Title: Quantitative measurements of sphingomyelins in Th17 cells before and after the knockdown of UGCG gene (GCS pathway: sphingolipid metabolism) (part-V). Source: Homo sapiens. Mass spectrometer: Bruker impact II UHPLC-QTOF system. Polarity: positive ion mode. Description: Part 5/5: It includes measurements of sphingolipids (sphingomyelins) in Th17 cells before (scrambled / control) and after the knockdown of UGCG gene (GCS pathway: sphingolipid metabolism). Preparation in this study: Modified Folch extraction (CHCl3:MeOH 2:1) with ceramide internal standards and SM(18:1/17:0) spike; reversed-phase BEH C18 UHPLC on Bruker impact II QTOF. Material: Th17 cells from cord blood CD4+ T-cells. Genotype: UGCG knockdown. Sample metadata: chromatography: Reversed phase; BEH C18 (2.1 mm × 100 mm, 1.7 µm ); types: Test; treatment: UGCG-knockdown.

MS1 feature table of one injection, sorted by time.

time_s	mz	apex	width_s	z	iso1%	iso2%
386	953.713	2.6e3	4	1	64	-
386	657.577	1.5e3	6	-	-	-
386	651.141	1.2e3	3	-	-	-
386	591.431	1.1e3	9	-	-	-
386	601.418	1.0e3	3	-	-	-
387	668.259	3.1e3	4	1	51	51
387	749.525	1.4e3	5	-	-	-
387	864.641	1.3e3	16	-	-	-
387	687.436	1.1e3	14	-	-	-
387	821.599	9.6e2	14	-	-	-
387	710.588	8.2e2	4	-	-	-
387	569.361	7.4e2	22	-	-	-
387	794.565	4.8e3	5	1	47	-
387	681.481	3.0e3	5	1	43	-
387	763.527	2.2e3	20	1	40	-
387	660.552	1.2e3	5	-	-	-
387	665.505	9.9e2	6	-	-	-
387	492.399	8.9e2	87	-	-	-
387	921.664	8.7e2	6	2	103	-
388	800.612	4.0e3	7	1	57	23
388	655.501	1.2e3	21	-	-	-
388	796.615	3.8e3	4	-	-	-
388	567.411	3.0e3	5	1	36	-
388	655.466	1.8e3	5	1	50	-
388	326.206	1.5e3	37	-	-	-
388	551.438	1.3e3	6	-	-	-
388	639.491	7.9e2	4	-	-	-
388	709.510	7.8e2	4	-	-	-
388	430.178	7.7e2	18	-	-	-
389	307.031	1.9e3	22	-	-	-
389	635.455	1.0e3	15	-	-	-
389	1030.695	9.6e2	59	-	-	-
389	682.609	9.3e2	8	-	-	-
389	634.536	8.5e2	3	-	-	-
389	756.531	2.7e3	3	1	51	-
389	840.635	1.3e3	15	-	-	-
389	578.487	1.3e3	3	1	57	-
389	836.523	8.8e2	6	-	-	-
389	445.117	7.5e2	14	-	-	-
389	528.407	7.4e2	8	-	-	-
390	537.532	5.6e3	5	1	46	-
390	575.488	2.6e3	5	1	51	-
390	740.551	2.4e3	5	-	-	-
390	540.531	2.4e3	4	-	-	-
390	560.518	2.1e3	5	-	-	-
390	689.560	1.2e3	13	-	-	-
390	768.631	9.2e2	4	-	-	-
390	790.513	8.5e2	4	-	-	-
390	457.268	8.0e2	32	-	-	-
390	704.410	7.4e2	20	-	-	-
390	559.514	3.3e3	5	-	-	-
390	655.423	2.6e3	4	1	45	39
390	562.513	1.3e3	4	-	-	-
390	899.650	1.0e3	9	2	99	-
390	593.501	9.9e2	18	-	-	-
390	744.166	9.6e2	6	-	-	-
391	549.423	5.2e3	6	1	39	-
391	774.536	3.6e3	5	1	59	-
391	814.554	2.2e3	29	-	-	-
391	852.433	1.2e3	3	-	-	-
391	629.546	1.1e3	6	-	-	-
391	870.441	1.1e3	4	1	63	-
391	544.469	9.4e2	4	-	-	-
391	794.596	9.0e2	8	-	-	-
391	476.304	9.0e2	23	-	-	-
391	814.476	7.4e2	3	-	-	-
391	811.664	1.9e3	5	1	63	-
391	832.490	1.1e3	9	1	62	-
391	796.519	1.1e3	3	1	63	-
391	485.299	9.8e2	31	-	-	-
391	659.402	7.6e2	6	-	-	-
391	521.325	7.4e2	13	-	-	-
392	756.546	1.4e3	12	-	-	-
392	239.147	1.0e3	16	-	-	-
392	447.344	9.5e2	22	-	-	-
392	714.584	8.3e2	5	-	-	-
392	790.584	7.9e2	5	-	-	-
392	644.577	1.3e3	5	-	-	-
392	876.512	1.1e3	4	-	-	-
392	877.637	1.0e3	8	2	106	-
392	571.457	7.8e2	12	-	-	-
392	347.312	7.5e2	3	-	-	-
393	808.523	5.3e3	5	1	48	56
393	618.563	2.1e3	5	1	49	-
393	815.557	1.1e3	34	-	-	-
393	675.512	1.0e3	11	-	-	-
393	904.556	9.7e2	3	-	-	-
393	508.373	9.6e2	60	-	-	-
393	637.465	8.4e2	35	-	-	-
393	569.429	1.1e3	4	-	-	-
393	666.636	1.0e3	3	1	66	-
393	615.452	9.0e2	14	-	-	-
393	717.507	8.9e2	7	-	-	-
393	393.294	8.1e2	8	-	-	-
393	866.469	7.9e2	3	-	-	-
394	878.541	1.4e3	5	1	49	-
394	823.533	1.4e3	4	-	-	-
394	850.494	1.3e3	5	-	-	-
394	670.556	1.2e3	8	-	-	-
394	552.532	1.0e3	3	-	-	-
